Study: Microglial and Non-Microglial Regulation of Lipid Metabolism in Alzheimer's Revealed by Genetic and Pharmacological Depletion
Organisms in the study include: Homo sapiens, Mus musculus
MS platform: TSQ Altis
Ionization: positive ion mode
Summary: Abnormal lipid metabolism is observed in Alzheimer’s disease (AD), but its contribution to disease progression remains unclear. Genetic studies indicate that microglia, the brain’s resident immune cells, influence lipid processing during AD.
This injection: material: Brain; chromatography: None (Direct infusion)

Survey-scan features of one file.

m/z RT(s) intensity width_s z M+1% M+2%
888.1 59 3.5e5 4 - - -
991.0 59 3.2e5 244 - - -
630.8 59 3.2e5 255 - - -
958.3 59 3.1e5 246 - - -
955.5 59 2.8e5 253 - - -
963.4 59 4.1e5 256 - - -
557.3 59 4.0e5 8 - - -
684.3 59 4.0e5 258 - - -
611.5 59 3.9e5 245 - - -
541.2 59 3.9e5 12 - - -
949.6 59 3.8e5 267 1 84 -
985.5 59 3.7e5 270 - - -
897.3 59 3.6e5 16 - - -
868.6 59 3.6e5 244 - - -
583.9 59 3.6e5 3 - - -
964.9 59 3.5e5 269 - - -
919.7 59 3.5e5 259 - - -
982.0 59 3.5e5 247 - - -
899.1 59 3.4e5 272 - - -
940.2 59 3.3e5 256 - - -
960.3 59 3.3e5 8 - - -
937.3 60 4.1e5 250 1 85 -
514.9 60 3.7e5 4 - - -
522.5 60 3.6e5 4 - - -
688.1 60 3.6e5 244 - - -
965.6 60 3.6e5 250 - - -
923.9 60 3.5e5 250 - - -
860.2 60 3.4e5 244 - - -
975.4 60 3.4e5 260 - - -
648.5 60 3.2e5 253 - - -
623.5 60 3.0e5 251 - - -
708.8 60 3.0e5 244 - - -
882.7 60 3.7e5 247 - - -
873.1 60 3.6e5 244 - - -
602.7 60 3.3e5 247 - - -
984.4 60 3.2e5 251 - - -
994.8 60 3.2e5 295 1 93 -
667.7 60 2.6e5 243 - - -
985.0 301 2.5e5 261 - - -
601.3 302 3.8e5 272 - - -
900.2 302 3.5e5 4 - - -
938.1 302 2.7e5 250 - - -
950.1 302 2.6e5 250 - - -
655.1 302 2.3e5 5 - - -
697.9 303 3.2e5 244 - - -
612.9 303 3.2e5 249 - - -
713.0 303 3.8e5 5 - - -
937.6 303 3.2e5 42 - - -
675.9 303 2.8e5 5 - - -
957.1 303 2.5e5 6 - - -
861.3 304 3.2e5 255 - - -
941.8 304 2.6e5 248 - - -
709.8 305 3.6e5 6 - - -
953.8 305 3.2e5 252 - - -
933.3 305 2.7e5 5 - - -
965.3 305 2.5e5 5 - - -
701.9 305 2.4e5 8 - - -
997.3 306 3.9e5 3 - - -
915.1 306 3.5e5 15 - - -
874.6 306 3.4e5 7 1 88 -
659.9 306 3.1e5 6 - - -
913.0 306 2.9e5 251 - - -
719.5 306 2.9e5 11 - - -
727.4 306 2.8e5 13 - - -
618.6 306 2.6e5 8 - - -
612.7 306 2.5e5 5 - - -
877.1 306 2.2e5 6 - - -
920.8 307 3.7e5 30 - - -
908.7 307 3.5e5 14 1 74 -
978.6 307 3.3e5 290 - - -
617.8 307 3.2e5 6 - - -
658.9 307 3.2e5 11 - - -
635.6 307 3.0e5 12 - - -
686.0 307 2.9e5 274 - - -
922.3 307 2.8e5 6 - - -
825.1 307 2.8e5 9 - - -
657.8 307 2.8e5 14 - - -
646.1 307 2.8e5 32 - - -
949.3 307 1.8e5 9 - - -
704.5 308 3.8e5 17 - - -
924.6 308 3.4e5 42 - - -
613.6 308 3.3e5 254 - - -
709.4 308 3.2e5 24 - - -
926.9 308 3.2e5 26 - - -
655.0 308 2.9e5 14 - - -
870.1 308 2.7e5 10 - - -
961.2 308 2.6e5 13 - - -
939.2 308 2.6e5 257 - - -
665.4 308 2.2e5 10 - - -
926.0 308 2.0e5 11 - - -
914.3 309 3.9e5 11 - - -
902.3 309 3.0e5 8 - - -
667.8 309 2.7e5 8 - - -
884.0 310 2.9e5 284 - - -
827.8 310 2.8e5 5 - - -
647.3 310 2.8e5 7 - - -
600.8 310 2.7e5 4 - - -
970.1 310 2.7e5 9 - - -
626.7 310 2.6e5 17 - - -
976.7 310 2.4e5 9 - - -
